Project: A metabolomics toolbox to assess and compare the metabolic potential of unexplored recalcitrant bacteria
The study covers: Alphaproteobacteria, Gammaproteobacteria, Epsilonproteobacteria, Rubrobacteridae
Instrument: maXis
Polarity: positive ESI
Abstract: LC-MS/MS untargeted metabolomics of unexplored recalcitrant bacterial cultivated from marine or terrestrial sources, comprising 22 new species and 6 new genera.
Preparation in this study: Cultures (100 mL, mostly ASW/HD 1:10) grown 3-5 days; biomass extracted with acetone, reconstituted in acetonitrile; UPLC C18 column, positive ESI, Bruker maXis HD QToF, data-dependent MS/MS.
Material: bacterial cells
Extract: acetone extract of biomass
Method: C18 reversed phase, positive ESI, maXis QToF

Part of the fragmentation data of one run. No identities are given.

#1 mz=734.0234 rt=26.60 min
67.0535 : 4.7
69.0689 : 5.3
81.0693 : 3.0
83.0851 : 4.1
95.0854 : 4.2
97.1009 : 2.5
109.1008 : 3.7
121.1012 : 2.1
243.1201 : 1.7
265.2524 : 1.8
271.1511 : 3.5
287.1462 : 2.7
309.2782 : 100.0
310.2817 : 25.6
311.2850 : 3.0
349.1812 : 1.9
353.3057 : 2.0
393.2061 : 2.7
437.2369 : 2.1
551.3896 : 1.9
731.4784 : 2.2
731.9805 : 2.5
734.0212 : 5.8

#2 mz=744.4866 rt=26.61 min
309.2783 : 3.4
708.4606 : 3.6
708.9614 : 3.8
714.4877 : 2.7
742.5778 : 2.4
744.4864 : 100.0

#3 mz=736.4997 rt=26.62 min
309.2785 : 6.7
310.2819 : 1.8
736.5004 : 100.0

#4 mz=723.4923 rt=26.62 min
283.2636 : 2.8
284.2674 : 0.8
309.2781 : 2.6
721.4936 : 0.9
723.4920 : 100.0

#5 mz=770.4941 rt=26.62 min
736.4999 : 100.0
737.0021 : 83.5
737.5037 : 40.7
738.0048 : 13.2
738.5073 : 4.2

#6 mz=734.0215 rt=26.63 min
67.0538 : 2.4
69.0695 : 5.0
79.0541 : 1.6
81.0698 : 3.4
83.0853 : 3.3
95.0849 : 2.7
97.1007 : 2.5
265.2509 : 2.7
271.1509 : 3.0
309.2786 : 100.0
310.2814 : 22.7
311.2856 : 2.6
353.3035 : 1.7
393.2100 : 1.7
683.4677 : 1.7
727.4945 : 2.0
731.4789 : 2.0
731.9791 : 2.9
732.4792 : 1.8
734.0208 : 3.7

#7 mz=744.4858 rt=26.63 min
309.2779 : 2.5
708.4622 : 3.9
708.9645 : 2.6
742.5801 : 1.8
744.4865 : 100.0

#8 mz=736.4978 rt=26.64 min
309.2784 : 6.8
310.2816 : 1.6
736.4998 : 100.0

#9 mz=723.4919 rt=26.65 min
283.2633 : 2.6
284.2667 : 0.7
309.2784 : 2.0
310.2828 : 0.6
723.4922 : 100.0

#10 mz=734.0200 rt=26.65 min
69.0697 : 2.9
81.0694 : 2.9
83.0851 : 4.0
95.0858 : 2.8
97.1010 : 2.5
271.1504 : 3.4
287.1469 : 2.2
309.2785 : 100.0
310.2816 : 23.6
311.2856 : 2.1
349.1812 : 2.4
353.3051 : 2.0
393.2091 : 2.7
699.4651 : 2.0
731.4799 : 3.2
731.9797 : 4.9
732.4849 : 3.9
734.0225 : 6.0

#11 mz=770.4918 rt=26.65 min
90.9766 : 1.3
736.5005 : 100.0
737.0021 : 86.4
737.5032 : 41.5
738.0049 : 13.7
738.5069 : 2.7

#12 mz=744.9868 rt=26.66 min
708.4579 : 2.9
708.9661 : 4.3
709.4661 : 2.3
714.4884 : 4.2
714.9896 : 2.7
744.9890 : 100.0
